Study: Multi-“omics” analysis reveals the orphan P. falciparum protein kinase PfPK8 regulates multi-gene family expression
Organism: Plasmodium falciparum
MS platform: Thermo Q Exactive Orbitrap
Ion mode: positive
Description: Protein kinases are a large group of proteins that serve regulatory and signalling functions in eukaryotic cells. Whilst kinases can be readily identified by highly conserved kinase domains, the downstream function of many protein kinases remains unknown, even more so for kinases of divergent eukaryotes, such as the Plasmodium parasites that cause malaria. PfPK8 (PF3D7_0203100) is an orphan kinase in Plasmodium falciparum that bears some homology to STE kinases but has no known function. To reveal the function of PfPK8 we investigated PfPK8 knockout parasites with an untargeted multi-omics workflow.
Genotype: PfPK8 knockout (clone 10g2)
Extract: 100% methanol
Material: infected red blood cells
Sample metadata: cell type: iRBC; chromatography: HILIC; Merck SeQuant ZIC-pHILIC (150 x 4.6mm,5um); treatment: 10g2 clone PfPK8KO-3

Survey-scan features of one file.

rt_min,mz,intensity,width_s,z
26.26,686.331,2.6e5,12,2
26.26,707.811,2.5e5,13,-
26.26,453.892,2.4e5,12,-
26.26,602.348,2.3e5,14,2
26.26,854.295,2.1e5,13,2
26.26,603.819,2.1e5,6,-
26.26,875.776,2.0e5,12,-
26.26,644.340,1.9e5,17,2
26.26,917.767,1.9e5,11,-
26.26,549.367,1.9e5,18,-
26.26,1116.735,1.7e5,11,-
26.26,804.757,1.7e5,13,-
26.26,1178.730,1.7e5,10,-
26.26,874.304,1.4e5,11,-
26.26,677.815,1.2e5,13,-
26.28,128.938,3.4e5,17,-
26.28,633.349,2.6e5,15,-
26.28,342.886,2.2e5,18,-
26.28,739.815,1.7e5,13,-
26.28,613.340,1.6e5,6,-
26.28,568.875,1.4e5,13,-
26.30,675.840,2.1e5,16,-
26.30,465.384,1.5e5,8,-
26.30,1041.765,1.4e5,14,-
26.30,287.900,1.3e5,4,-
26.31,360.893,3.7e5,19,-
26.31,560.358,1.3e5,6,-
26.33,168.927,1.9e5,4,-
26.33,234.886,1.8e5,4,-
26.50,299.712,1.3e5,103,-
26.64,184.920,2.3e5,7,-
26.64,250.892,2.2e5,8,-
26.66,144.927,6.4e5,8,-
26.67,266.866,1.9e5,5,-
26.70,200.894,2.3e5,6,-
26.71,282.840,2.2e5,6,-
26.71,162.899,1.4e5,28,-
26.73,160.901,9.1e5,29,-
26.73,216.868,3.0e5,27,-
26.75,260.858,1.4e5,26,-
